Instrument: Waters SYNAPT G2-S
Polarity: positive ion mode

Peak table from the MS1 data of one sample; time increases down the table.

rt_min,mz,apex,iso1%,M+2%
8.02,555.2615,6.6e2,-,-
8.02,194.1171,6.1e2,-,-
8.11,585.3276,1.5e3,-,-
8.11,531.2670,1.3e3,-,-
8.11,623.3459,1.0e3,-,-
8.11,667.2810,9.2e2,-,-
8.17,568.2624,1.0e3,-,-
8.17,813.5202,8.3e2,-,-
8.23,339.1568,7.5e2,-,-
8.23,621.3316,7.2e2,-,-
8.31,361.1979,1.3e3,-,-
8.31,329.1295,1.0e3,-,-
8.31,289.2148,7.8e2,-,-
8.31,330.1286,5.7e2,-,-
8.37,363.2503,1.6e3,-,-
8.37,601.3333,9.9e2,-,-
8.37,301.0742,7.2e2,-,-
8.45,657.2503,1.5e3,-,-
8.45,622.3014,1.3e3,-,-
8.45,639.2887,1.2e3,-,-
8.45,545.2672,1.0e3,-,-
8.45,215.1248,7.9e2,-,-
8.45,814.5149,6.9e2,-,-
8.60,165.9907,7.0e2,-,-
8.72,508.3014,1.3e3,-,-
8.72,721.3496,1.2e3,-,-
8.72,667.3148,1.1e3,-,-
8.81,439.3406,1.7e3,-,-
8.81,126.9600,1.3e3,-,-
8.81,466.2768,8.7e2,-,-
8.87,531.2565,1.3e3,-,-
9.02,610.3315,1.5e3,-,-
9.10,708.4068,1.0e3,-,-
9.22,561.3949,1.6e3,-,-
9.22,817.7000,1.4e3,-,-
9.31,808.4736,1.6e3,-,-
9.31,815.5379,1.4e3,-,-
9.31,783.6267,1.1e3,-,-
9.31,824.4623,1.1e3,-,-
9.31,703.5694,9.5e2,-,-
9.31,748.4309,8.1e2,-,-
9.37,820.4516,1.1e3,-,-
9.45,653.5442,1.6e3,-,-
9.45,776.5542,1.5e3,-,-
9.45,805.0493,1.5e3,-,-
9.45,784.4766,1.4e3,-,-
9.45,399.3461,1.2e3,-,-
9.51,774.5340,1.6e3,-,-
9.51,601.5145,1.6e3,-,-
9.51,730.5328,1.5e3,-,-
9.60,832.5221,1.4e3,-,-
9.66,725.4518,1.6e3,-,-
9.66,678.4267,1.2e3,-,-
9.66,382.3140,1.1e3,-,-
9.66,273.1664,1.0e3,-,-
9.66,774.5946,1.0e3,-,-
9.72,261.1088,1.5e3,-,-
9.72,789.5147,1.5e3,-,-
9.72,784.5009,1.4e3,-,-
9.72,199.1801,1.1e3,-,-
9.72,375.2128,1.0e3,-,-
9.72,136.0215,6.6e2,-,-
9.80,724.4962,1.6e3,-,-
9.80,797.5910,1.3e3,-,-
9.80,828.4973,1.2e3,-,-
9.80,838.5559,9.9e2,-,-
9.80,789.5291,8.0e2,-,-
9.94,174.1279,1.1e3,-,-
9.94,520.3529,1.0e3,-,-
9.94,826.5182,8.1e2,-,-
10.08,794.5699,1.5e3,-,-
10.08,759.5200,9.8e2,-,-
10.08,758.4663,6.5e2,-,-
10.08,759.9153,5.6e2,-,-
10.14,770.0545,1.4e3,-,-
10.14,762.5714,1.4e3,-,-
10.14,759.9509,6.9e2,-,-
10.14,760.0514,5.9e2,-,-
10.14,759.1009,4.7e2,160,-
10.14,759.8431,4.4e2,93,-
10.14,759.0335,3.8e2,-,-
10.14,759.1218,3.8e2,-,-
10.14,759.1979,3.7e2,-,-
10.20,758.6131,9.1e2,-,-
10.20,760.0093,7.2e2,-,-
10.20,760.1444,5.3e2,-,-
10.20,760.0826,5.2e2,-,-
10.28,762.6027,1.6e3,-,-
10.28,846.5463,1.4e3,-,-
10.28,782.0401,1.1e3,-,-
10.28,790.6088,9.5e2,-,-
10.28,756.5325,8.4e2,-,-
10.28,759.9955,7.1e2,63,-
10.28,763.4631,6.9e2,-,-
10.28,734.5498,6.8e2,-,-
10.28,834.5159,6.7e2,-,-
10.28,781.9375,6.2e2,-,-
10.28,782.2051,6.2e2,-,-
10.28,760.3111,6.0e2,-,-
10.28,760.2663,6.0e2,-,-
